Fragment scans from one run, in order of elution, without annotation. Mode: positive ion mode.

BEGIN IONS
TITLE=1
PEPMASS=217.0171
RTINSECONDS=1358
119.009 877
133.131 999
147.160 946
155.147 564
157.007 383
158.003 125
161.111 409
173.088 246
175.095 389
199.155 634
END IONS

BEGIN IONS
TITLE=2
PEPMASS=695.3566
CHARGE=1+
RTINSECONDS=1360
239.974 227
265.163 138
412.144 294
429.129 143
597.676 176
610.515 999
635.529 445
637.427 375
677.657 322
678.628 420
END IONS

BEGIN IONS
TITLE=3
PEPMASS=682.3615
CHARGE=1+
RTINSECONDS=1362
393.086 39
525.180 165
581.243 999
582.246 162
637.306 510
638.309 94
END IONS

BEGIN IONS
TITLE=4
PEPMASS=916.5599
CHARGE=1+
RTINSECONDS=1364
393.087 67
525.180 235
581.243 999
637.306 317
END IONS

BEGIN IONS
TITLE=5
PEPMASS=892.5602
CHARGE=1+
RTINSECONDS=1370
256.263 119
393.086 69
525.180 238
581.243 999
637.306 290
END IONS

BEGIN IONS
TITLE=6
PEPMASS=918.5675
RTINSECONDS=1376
280.217 41
281.267 34
582.319 66
583.304 40
637.427 324
638.412 999
639.364 986
END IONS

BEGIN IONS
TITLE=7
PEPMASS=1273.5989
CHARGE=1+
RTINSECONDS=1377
469.162 35
525.299 160
581.301 434
637.377 999
END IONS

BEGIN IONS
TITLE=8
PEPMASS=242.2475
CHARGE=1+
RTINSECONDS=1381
102.050 196
142.185 136
169.999 208
182.178 206
183.046 213
201.088 162
206.261 156
214.169 222
224.160 999
225.211 615
END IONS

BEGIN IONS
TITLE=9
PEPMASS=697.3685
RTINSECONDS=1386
412.914 39
525.139 50
525.189 46
549.418 38
577.527 67
581.242 999
599.506 102
637.306 769
659.285 75
659.594 38
END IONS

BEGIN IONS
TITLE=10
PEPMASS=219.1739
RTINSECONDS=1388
123.025 355
135.028 999
137.168 436
144.975 267
149.106 753
163.147 390
177.195 465
191.189 350
201.091 619
203.259 202
END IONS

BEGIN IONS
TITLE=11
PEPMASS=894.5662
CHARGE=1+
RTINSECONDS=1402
256.263 209
337.023 231
393.086 311
394.089 260
525.180 287
526.184 554
527.186 385
581.243 377
582.245 999
583.248 876
END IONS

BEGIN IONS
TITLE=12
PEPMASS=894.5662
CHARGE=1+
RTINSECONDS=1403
582.340 39
583.322 31
637.408 258
638.428 918
639.371 999
END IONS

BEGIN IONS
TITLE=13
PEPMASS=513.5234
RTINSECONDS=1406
102.089 31
233.134 31
256.263 575
257.267 999
258.270 494
END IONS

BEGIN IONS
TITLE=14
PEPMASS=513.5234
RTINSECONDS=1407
256.272 499
257.258 999
258.250 548
END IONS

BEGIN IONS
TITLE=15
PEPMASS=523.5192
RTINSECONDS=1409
104.107 348
184.073 999
243.102 58
506.360 229
END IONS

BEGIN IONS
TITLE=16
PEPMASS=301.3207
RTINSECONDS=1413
152.118 176
158.917 62
181.029 106
216.158 137
217.108 110
256.181 96
265.156 282
268.198 114
283.285 999
284.304 397
END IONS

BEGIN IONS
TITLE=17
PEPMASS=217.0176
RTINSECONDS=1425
95.048 207
118.945 177
129.064 169
147.023 562
155.102 511
157.020 999
161.141 162
173.157 799
174.963 60
199.251 518
END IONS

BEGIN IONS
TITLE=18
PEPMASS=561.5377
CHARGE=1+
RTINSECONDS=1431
256.321 120
271.271 119
289.229 172
294.326 141
306.360 999
434.254 296
501.434 154
503.408 401
543.415 388
544.429 180
END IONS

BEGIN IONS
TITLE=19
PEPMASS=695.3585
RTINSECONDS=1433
378.275 394
419.399 401
440.185 999
541.360 287
561.519 279
610.367 425
651.641 364
677.029 422
677.675 741
678.507 462
END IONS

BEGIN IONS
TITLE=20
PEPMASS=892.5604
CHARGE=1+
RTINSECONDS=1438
196.137 34
256.263 153
280.226 34
296.041 38
337.024 148
393.085 250
465.236 53
525.180 455
581.242 999
637.309 66
END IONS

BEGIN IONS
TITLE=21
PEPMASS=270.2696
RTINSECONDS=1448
207.110 46
217.253 46
228.144 33
235.239 138
252.215 246
253.211 999
END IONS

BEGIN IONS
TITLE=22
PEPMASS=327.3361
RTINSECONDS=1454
98.984 999
164.920 236
206.012 149
209.095 241
239.050 129
268.271 721
271.172 136
299.315 279
309.261 140
END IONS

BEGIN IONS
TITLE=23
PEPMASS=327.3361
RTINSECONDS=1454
174.895 119
197.021 115
209.134 248
221.085 175
249.253 160
250.966 598
282.266 434
299.271 520
309.356 999
310.274 119
END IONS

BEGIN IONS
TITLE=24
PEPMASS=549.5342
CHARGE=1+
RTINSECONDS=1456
183.969 216
265.179 32
268.186 420
282.229 736
531.424 70
532.406 999
END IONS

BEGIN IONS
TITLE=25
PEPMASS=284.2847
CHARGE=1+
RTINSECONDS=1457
97.052 31
165.128 34
171.189 34
178.195 31
199.212 32
200.241 41
248.250 335
249.254 485
266.273 607
267.264 999
END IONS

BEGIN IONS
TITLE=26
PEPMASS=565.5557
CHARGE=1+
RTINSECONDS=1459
282.274 498
283.268 999
284.251 505
END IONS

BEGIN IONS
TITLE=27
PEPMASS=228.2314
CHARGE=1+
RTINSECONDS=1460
97.128 193
102.071 111
110.045 122
128.111 223
144.160 136
168.127 124
175.206 80
193.195 595
210.210 394
211.176 999
END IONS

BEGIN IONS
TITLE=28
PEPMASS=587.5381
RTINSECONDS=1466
282.292 238
289.280 128
306.220 596
370.295 63
446.251 295
447.331 182
527.336 71
569.532 407
570.564 112
587.534 999
END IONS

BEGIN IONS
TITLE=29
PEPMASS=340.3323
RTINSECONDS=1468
97.088 213
167.965 267
175.096 202
267.252 961
280.210 857
285.299 358
298.336 639
322.262 999
323.322 625
327.017 280
END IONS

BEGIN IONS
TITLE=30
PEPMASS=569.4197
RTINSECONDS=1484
288.275 999
304.097 65
311.374 58
428.368 115
465.346 66
509.411 253
523.296 69
532.442 61
551.447 505
552.556 152
END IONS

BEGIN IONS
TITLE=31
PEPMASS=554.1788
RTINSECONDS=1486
369.341 217
371.228 75
449.403 63
493.524 55
494.315 45
511.184 44
518.778 65
535.546 175
536.512 999
537.519 163
END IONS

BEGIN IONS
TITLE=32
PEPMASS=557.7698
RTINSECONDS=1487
416.770 206
497.432 295
498.521 206
499.505 200
515.495 363
522.495 206
539.637 740
540.517 999
541.546 404
549.515 177
END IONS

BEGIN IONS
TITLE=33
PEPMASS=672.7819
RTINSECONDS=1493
531.757 464
532.744 313
552.498 423
612.592 559
613.500 754
616.231 370
637.418 327
653.992 254
654.689 946
655.480 999
END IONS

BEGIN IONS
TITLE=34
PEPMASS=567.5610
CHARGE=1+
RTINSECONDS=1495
282.304 220
283.339 844
284.327 999
285.327 752
286.287 179
493.354 104
495.526 155
507.468 220
549.586 299
550.454 166
END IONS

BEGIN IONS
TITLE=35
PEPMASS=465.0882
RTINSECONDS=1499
183.083 71
310.316 206
333.257 116
377.386 80
393.461 125
405.377 183
429.392 192
446.399 809
447.382 999
448.492 230
END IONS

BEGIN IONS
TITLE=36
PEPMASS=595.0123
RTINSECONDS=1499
245.226 115
263.237 241
280.263 179
282.279 340
313.236 911
313.737 194
344.192 438
346.208 999
347.211 96
362.202 102
END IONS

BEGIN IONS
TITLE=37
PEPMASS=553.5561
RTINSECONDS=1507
266.202 32
270.284 281
271.252 533
272.266 263
282.269 511
283.268 999
284.272 574
END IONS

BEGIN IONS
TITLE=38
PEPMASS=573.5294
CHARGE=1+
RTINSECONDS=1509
304.336 779
425.413 107
433.482 339
434.129 549
443.466 164
513.531 173
514.486 109
538.507 205
555.471 999
556.524 703
END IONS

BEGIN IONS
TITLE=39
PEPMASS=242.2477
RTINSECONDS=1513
135.119 206
151.102 138
157.170 156
172.157 134
181.854 260
184.132 258
206.220 314
207.190 591
224.240 973
225.148 999
END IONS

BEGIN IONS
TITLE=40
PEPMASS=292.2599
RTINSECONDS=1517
123.007 125
165.186 219
208.195 178
218.075 133
233.129 186
239.196 154
256.289 130
257.230 148
274.207 828
275.222 999
END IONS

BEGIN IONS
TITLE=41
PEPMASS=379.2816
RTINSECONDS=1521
193.161 114
225.103 68
283.230 89
319.353 101
320.335 132
321.256 79
323.275 79
343.320 111
361.302 999
362.336 108
END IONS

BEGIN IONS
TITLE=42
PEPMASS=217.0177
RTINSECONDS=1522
135.163 116
147.081 170
155.096 440
157.022 999
161.209 288
173.131 292
175.213 122
189.215 73
199.135 458
200.177 150
END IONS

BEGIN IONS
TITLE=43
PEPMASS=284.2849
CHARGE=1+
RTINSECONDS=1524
247.235 62
248.220 172
249.209 518
266.250 277
267.225 999
END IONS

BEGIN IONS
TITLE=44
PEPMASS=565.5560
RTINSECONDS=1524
266.333 38
282.271 538
283.281 999
284.276 544
END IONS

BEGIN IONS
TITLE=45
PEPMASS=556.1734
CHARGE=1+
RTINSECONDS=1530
313.121 106
371.254 166
373.168 333
495.386 155
513.388 309
521.362 294
537.870 155
538.564 999
539.508 521
547.736 107
END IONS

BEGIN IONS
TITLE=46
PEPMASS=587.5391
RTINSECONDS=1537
282.350 289
306.314 197
309.370 265
513.404 229
527.380 185
530.433 839
531.386 999
532.343 282
569.570 950
570.649 736
END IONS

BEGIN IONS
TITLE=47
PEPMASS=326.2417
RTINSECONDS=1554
95.085 5
109.101 6
298.310 9
308.294 10
326.243 999
END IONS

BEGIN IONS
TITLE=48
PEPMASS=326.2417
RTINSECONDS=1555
88.099 240
197.131 83
250.998 144
267.299 46
281.334 54
290.301 131
291.254 78
296.340 61
308.202 999
309.309 202
END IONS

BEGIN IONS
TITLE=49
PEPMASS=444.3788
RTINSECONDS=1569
128.864 97
176.992 384
178.902 98
219.873 114
229.241 102
240.847 88
242.865 93
311.294 999
326.246 121
399.999 90
END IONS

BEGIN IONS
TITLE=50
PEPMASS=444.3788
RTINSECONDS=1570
176.961 142
311.324 999
323.027 100
327.238 120
360.337 123
384.393 360
399.446 291
426.398 591
427.379 894
429.179 339
END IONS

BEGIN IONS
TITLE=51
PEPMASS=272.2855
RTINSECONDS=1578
134.993 159
140.111 106
146.043 115
150.120 203
209.254 116
212.140 447
216.072 119
219.198 204
229.263 394
255.199 999
END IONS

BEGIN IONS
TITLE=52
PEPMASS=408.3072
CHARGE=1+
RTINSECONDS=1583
220.164 247
221.100 931
222.084 253
249.144 301
250.139 999
266.110 928
362.319 825
363.224 837
390.348 370
391.381 195
END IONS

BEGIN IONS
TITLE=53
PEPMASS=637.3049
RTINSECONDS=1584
337.024 182
353.188 87
393.086 302
469.117 94
525.179 524
581.241 999
END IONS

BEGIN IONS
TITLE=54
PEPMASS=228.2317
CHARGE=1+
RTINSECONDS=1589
151.085 45
175.111 413
193.127 920
210.266 133
211.159 999
END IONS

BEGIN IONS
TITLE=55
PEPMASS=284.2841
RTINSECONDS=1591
247.242 50
248.214 185
249.220 534
266.238 299
267.232 999
END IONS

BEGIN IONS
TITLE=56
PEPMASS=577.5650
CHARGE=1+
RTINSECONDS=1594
265.292 41
270.318 78
279.285 41
282.253 855
291.335 37
296.276 999
308.338 304
559.527 115
END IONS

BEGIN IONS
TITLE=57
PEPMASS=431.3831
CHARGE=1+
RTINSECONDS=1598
163.118 140
173.081 336
191.115 115
209.164 157
226.240 126
228.167 282
244.107 999
320.992 216
343.095 260
413.359 139
END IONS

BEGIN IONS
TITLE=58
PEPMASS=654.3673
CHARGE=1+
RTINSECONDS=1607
195.039 61
317.367 54
511.369 164
569.369 107
593.421 58
594.324 47
596.573 138
619.403 50
636.452 116
637.430 999
END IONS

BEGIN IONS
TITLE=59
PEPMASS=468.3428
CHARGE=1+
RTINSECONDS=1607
164.921 36
294.315 573
295.319 521
296.322 999
312.326 181
313.329 179
314.333 403
393.293 41
394.298 177
450.324 296
END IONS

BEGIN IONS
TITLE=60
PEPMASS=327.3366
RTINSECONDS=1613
221.108 42
243.230 45
250.993 213
255.182 93
267.265 39
281.178 43
285.228 56
291.312 105
309.253 999
310.291 129
END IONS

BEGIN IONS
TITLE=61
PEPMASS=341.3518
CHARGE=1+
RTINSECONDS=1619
95.085 228
103.997 124
128.953 969
136.846 130
205.832 126
209.079 183
271.283 223
324.987 999
325.987 240
331.101 126
END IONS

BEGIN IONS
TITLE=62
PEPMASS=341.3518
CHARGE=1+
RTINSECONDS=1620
85.085 195
123.012 196
135.106 229
285.215 218
295.127 218
299.359 271
313.358 595
323.350 999
324.310 569
325.090 444
END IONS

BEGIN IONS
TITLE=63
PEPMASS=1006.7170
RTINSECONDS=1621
273.266 270
277.215 999
291.263 772
295.270 623
351.311 645
533.540 282
535.540 360
627.525 290
641.589 476
659.539 330
END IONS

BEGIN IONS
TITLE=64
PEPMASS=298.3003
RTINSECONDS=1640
261.301 60
263.300 486
280.287 114
281.305 999
END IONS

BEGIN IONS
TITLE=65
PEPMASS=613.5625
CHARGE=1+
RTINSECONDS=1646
357.131 170
358.155 127
502.548 113
528.156 74
540.084 71
553.370 82
555.629 93
595.524 144
596.599 999
597.479 159
END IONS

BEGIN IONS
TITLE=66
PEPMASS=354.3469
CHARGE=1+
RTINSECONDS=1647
102.954 999
123.046 132
128.824 66
175.082 615
266.949 209
284.974 111
319.343 259
326.342 74
336.340 916
337.218 591
END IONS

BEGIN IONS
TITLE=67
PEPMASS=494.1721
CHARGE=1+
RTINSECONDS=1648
185.144 70
338.234 73
339.363 182
376.323 62
431.291 184
432.275 69
459.541 64
475.368 768
476.468 999
477.488 132
END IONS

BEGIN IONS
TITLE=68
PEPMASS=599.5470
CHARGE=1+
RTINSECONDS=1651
295.194 99
479.390 210
501.498 174
515.381 212
525.612 95
537.912 175
539.105 197
543.364 135
581.491 999
582.460 227
END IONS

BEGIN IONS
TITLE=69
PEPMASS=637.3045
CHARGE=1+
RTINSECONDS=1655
147.117 21
165.031 17
337.024 56
353.187 81
393.086 162
449.148 19
469.117 27
525.179 176
581.241 415
637.304 999
END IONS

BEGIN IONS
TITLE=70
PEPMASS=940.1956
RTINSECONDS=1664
340.037 156
566.129 999
584.247 248
852.109 34
852.995 51
853.829 119
854.787 101
922.499 97
923.320 68
END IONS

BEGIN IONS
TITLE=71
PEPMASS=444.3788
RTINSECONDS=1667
292.071 135
311.307 217
340.318 110
359.152 108
384.435 122
388.248 131
399.479 121
426.361 999
427.367 958
429.162 944
END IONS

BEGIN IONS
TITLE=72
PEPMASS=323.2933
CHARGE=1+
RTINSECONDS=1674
95.085 412
109.101 700
113.059 999
123.080 349
123.117 605
137.132 573
151.148 505
277.289 374
305.283 364
323.291 685
END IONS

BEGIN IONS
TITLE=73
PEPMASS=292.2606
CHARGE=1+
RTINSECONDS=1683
110.912 207
123.072 263
135.161 227
137.124 169
151.119 166
231.759 164
234.057 301
235.250 178
257.275 292
275.295 999
END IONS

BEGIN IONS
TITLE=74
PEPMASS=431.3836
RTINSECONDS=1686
98.984 999
128.954 163
149.044 132
208.953 396
210.951 185
303.250 176
312.297 274
343.015 638
361.026 371
431.390 542
END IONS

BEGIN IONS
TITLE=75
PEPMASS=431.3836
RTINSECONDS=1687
163.147 105
173.167 291
175.204 107
198.245 101
209.145 130
227.163 121
228.189 606
244.110 999
343.195 183
413.456 114
END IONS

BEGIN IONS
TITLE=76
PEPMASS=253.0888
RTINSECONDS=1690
58.984 99
111.151 94
151.021 74
192.968 430
195.076 474
196.112 89
211.085 477
217.182 186
235.236 999
236.285 94
END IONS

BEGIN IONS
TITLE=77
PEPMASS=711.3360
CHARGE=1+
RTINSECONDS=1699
227.209 220
565.703 223
579.482 221
586.656 320
651.860 223
652.587 438
653.524 999
667.189 255
692.464 209
693.666 906
END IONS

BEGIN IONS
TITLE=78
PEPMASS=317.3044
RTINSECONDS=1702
93.054 999
END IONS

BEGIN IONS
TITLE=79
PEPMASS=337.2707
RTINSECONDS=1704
111.083 104
183.148 87
193.120 131
249.146 141
277.257 161
283.255 199
301.293 197
302.352 122
307.271 299
319.335 999
END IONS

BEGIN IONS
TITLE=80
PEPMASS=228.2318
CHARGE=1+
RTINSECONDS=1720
102.015 119
128.058 180
139.998 124
172.172 120
175.184 178
186.182 236
192.197 257
193.228 647
210.198 566
211.247 999
END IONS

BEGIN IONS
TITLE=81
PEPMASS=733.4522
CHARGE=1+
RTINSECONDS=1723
183.999 999
441.156 151
463.297 151
648.582 187
675.332 339
677.442 100
689.555 124
707.291 101
715.597 202
716.547 291
END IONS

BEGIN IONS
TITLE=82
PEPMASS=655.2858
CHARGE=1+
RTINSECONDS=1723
311.293 51
330.100 51
331.093 60
410.067 49
411.062 82
542.160 133
543.157 451
598.221 153
599.221 999
655.284 479
END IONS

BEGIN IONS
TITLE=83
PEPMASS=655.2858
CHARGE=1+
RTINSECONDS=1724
311.248 31
542.201 38
543.177 115
598.275 128
599.257 999
637.532 44
638.433 118
END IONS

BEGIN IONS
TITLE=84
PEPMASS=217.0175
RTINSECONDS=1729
111.059 87
115.095 239
129.009 192
155.096 712
157.102 999
158.031 230
173.093 461
175.090 95
199.123 724
200.130 170
END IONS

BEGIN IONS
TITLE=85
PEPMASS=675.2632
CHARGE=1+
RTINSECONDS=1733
383.284 74
407.100 999
408.174 73
480.354 65
590.214 111
614.528 61
639.755 60
656.713 61
657.619 100
658.610 58
END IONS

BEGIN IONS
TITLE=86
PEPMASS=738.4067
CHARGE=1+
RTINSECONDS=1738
213.162 119
530.314 49
532.406 32
548.338 999
549.464 125
654.172 34
679.607 56
720.551 57
721.550 57
723.879 40
END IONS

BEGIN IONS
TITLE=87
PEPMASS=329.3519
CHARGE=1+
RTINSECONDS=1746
98.984 999
128.954 212
156.052 70
195.036 329
197.077 101
209.095 74
226.887 251
231.200 67
255.120 118
311.310 76
END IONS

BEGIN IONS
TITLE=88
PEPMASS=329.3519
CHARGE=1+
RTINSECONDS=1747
174.998 183
203.111 208
217.179 192
251.043 602
252.992 999
255.285 250
268.335 193
287.147 174
301.367 772
311.284 789
END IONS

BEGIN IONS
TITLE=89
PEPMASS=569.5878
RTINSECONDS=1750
284.295 540
285.298 999
286.301 500
END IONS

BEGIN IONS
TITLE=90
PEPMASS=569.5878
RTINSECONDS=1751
284.271 525
285.270 999
286.259 520
END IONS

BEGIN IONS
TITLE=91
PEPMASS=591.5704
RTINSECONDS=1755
306.294 498
307.295 999
308.374 625
504.456 55
506.677 74
507.301 55
531.752 60
533.566 56
573.602 258
574.579 261
END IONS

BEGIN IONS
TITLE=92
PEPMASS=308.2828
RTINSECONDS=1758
180.188 52
184.120 50
198.138 51
207.188 70
210.240 58
212.167 73
224.243 55
247.984 82
273.327 571
291.292 999
END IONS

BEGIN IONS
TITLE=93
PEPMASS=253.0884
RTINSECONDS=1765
59.025 268
137.096 116
151.025 171
175.073 150
192.990 593
195.012 489
210.953 577
217.178 182
235.174 999
236.169 234
END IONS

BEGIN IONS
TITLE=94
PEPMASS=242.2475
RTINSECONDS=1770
154.091 330
181.146 174
182.110 420
184.104 160
196.197 227
200.074 204
207.143 161
210.202 166
224.250 720
225.264 999
END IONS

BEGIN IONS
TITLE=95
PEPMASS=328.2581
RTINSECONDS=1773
100.109 60
175.044 62
176.967 72
251.000 140
252.057 62
253.026 120
273.981 45
298.355 82
310.286 999
311.252 304
END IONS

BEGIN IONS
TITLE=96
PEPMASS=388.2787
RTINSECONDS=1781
127.022 253
128.953 863
133.085 302
209.077 287
296.330 557
302.031 264
328.259 999
328.692 238
386.272 483
END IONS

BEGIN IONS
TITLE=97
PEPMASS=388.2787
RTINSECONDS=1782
104.933 215
170.009 63
306.245 257
314.327 69
325.294 93
328.316 281
329.212 57
352.939 56
370.384 223
371.186 999
END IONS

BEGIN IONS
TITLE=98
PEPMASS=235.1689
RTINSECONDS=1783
123.082 271
151.125 114
175.134 167
179.148 251
189.205 80
193.065 586
194.090 111
199.017 123
201.005 127
217.169 999
END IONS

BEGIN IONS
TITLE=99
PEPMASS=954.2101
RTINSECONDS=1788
340.042 142
580.113 999
598.133 365
834.496 35
856.667 57
867.695 37
868.987 32
936.707 69
937.314 66
END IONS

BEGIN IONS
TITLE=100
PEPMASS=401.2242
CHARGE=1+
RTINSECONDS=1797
289.098 111
311.293 48
345.161 720
401.223 999
END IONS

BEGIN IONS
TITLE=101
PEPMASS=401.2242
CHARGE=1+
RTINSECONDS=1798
193.194 147
271.316 145
300.301 123
341.323 233
345.298 999
346.374 117
355.340 119
383.451 929
384.395 247
393.064 125
END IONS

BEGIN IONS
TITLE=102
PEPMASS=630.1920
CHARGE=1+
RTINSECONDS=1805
223.064 427
355.187 206
357.159 327
371.199 467
372.164 618
373.191 999
447.173 490
595.284 448
611.572 189
612.773 416
END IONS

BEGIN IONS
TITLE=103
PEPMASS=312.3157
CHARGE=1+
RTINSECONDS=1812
275.246 46
276.236 43
277.266 474
294.257 106
295.247 999
END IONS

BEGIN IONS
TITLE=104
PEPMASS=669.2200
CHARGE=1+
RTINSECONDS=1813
295.345 470
296.209 397
486.186 250
544.686 261
609.629 596
611.500 340
641.859 250
643.100 315
651.460 999
652.464 279
END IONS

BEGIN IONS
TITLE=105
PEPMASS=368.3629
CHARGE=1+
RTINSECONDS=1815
109.108 38
263.259 42
284.322 48
307.363 39
308.365 47
319.381 36
332.323 94
333.276 97
340.407 999
350.399 724
END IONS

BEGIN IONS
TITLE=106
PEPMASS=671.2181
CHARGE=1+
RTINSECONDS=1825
404.739 463
573.769 999
581.540 393
597.476 402
611.383 824
635.608 354
637.607 525
652.602 402
653.518 434
654.690 620
END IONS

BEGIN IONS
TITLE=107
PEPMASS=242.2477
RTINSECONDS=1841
88.121 82
154.091 88
173.175 80
183.071 232
185.185 171
200.092 353
209.928 92
214.190 208
224.155 926
225.176 999
END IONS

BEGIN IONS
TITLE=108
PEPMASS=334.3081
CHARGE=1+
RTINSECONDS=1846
99.088 112
153.035 141
208.248 149
225.188 82
250.255 121
261.911 84
298.319 186
299.304 412
316.357 337
317.332 999
END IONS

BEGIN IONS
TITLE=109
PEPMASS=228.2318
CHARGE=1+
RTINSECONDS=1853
98.077 140
116.084 161
128.137 697
129.972 161
154.152 69
165.117 48
170.124 626
175.200 397
210.238 999
END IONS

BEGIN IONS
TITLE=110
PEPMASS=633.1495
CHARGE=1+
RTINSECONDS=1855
318.237 410
319.255 387
373.238 361
517.423 344
534.706 346
535.536 577
548.097 817
549.003 371
575.549 999
615.581 969
END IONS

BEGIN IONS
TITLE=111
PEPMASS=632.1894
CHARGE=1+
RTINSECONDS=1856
320.280 142
334.289 999
335.250 404
373.154 449
375.082 341
447.357 157
547.241 146
573.522 157
613.558 261
614.568 440
END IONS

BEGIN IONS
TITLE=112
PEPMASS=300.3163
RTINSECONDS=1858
130.034 53
175.167 41
176.165 122
184.093 50
212.177 44
255.916 56
258.216 138
265.281 310
282.183 999
283.219 524
END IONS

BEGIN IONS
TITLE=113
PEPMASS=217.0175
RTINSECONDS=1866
105.083 52
115.105 58
155.009 570
157.097 999
159.057 49
173.151 577
189.140 98
199.091 150
END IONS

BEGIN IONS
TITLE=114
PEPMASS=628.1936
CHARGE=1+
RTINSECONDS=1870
223.085 377
341.360 294
355.127 349
371.138 999
445.203 282
568.449 211
569.578 220
593.177 409
610.683 270
611.470 271
END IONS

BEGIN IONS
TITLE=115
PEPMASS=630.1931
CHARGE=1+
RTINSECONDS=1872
373.204 628
389.292 192
447.263 269
517.478 461
541.476 253
543.565 279
594.470 165
611.644 446
612.620 999
613.598 358
END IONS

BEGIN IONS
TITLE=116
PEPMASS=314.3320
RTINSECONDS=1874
138.948 84
240.249 77
241.152 111
254.167 159
268.337 96
269.290 158
281.198 164
286.046 122
297.322 999
298.276 78
END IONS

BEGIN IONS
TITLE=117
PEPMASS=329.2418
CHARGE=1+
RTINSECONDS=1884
209.185 178
251.059 452
253.000 512
255.150 160
270.140 97
273.047 88
276.156 89
284.187 93
299.341 130
311.221 999
END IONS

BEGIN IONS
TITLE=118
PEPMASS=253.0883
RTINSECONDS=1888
59.053 161
123.099 77
151.093 89
175.015 84
192.974 413
195.006 539
207.096 104
210.971 342
217.217 139
235.232 999
END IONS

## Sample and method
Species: Homo sapiens
Acquired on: LTQ Orbitrap Velos
Preparation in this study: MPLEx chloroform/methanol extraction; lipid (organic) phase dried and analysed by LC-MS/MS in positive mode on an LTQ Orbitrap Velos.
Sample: method: lipidomics, positive mode; treatment: icMERS-CoV infection; material: Calu-3 2B4 cells; time: 3 hours
Study: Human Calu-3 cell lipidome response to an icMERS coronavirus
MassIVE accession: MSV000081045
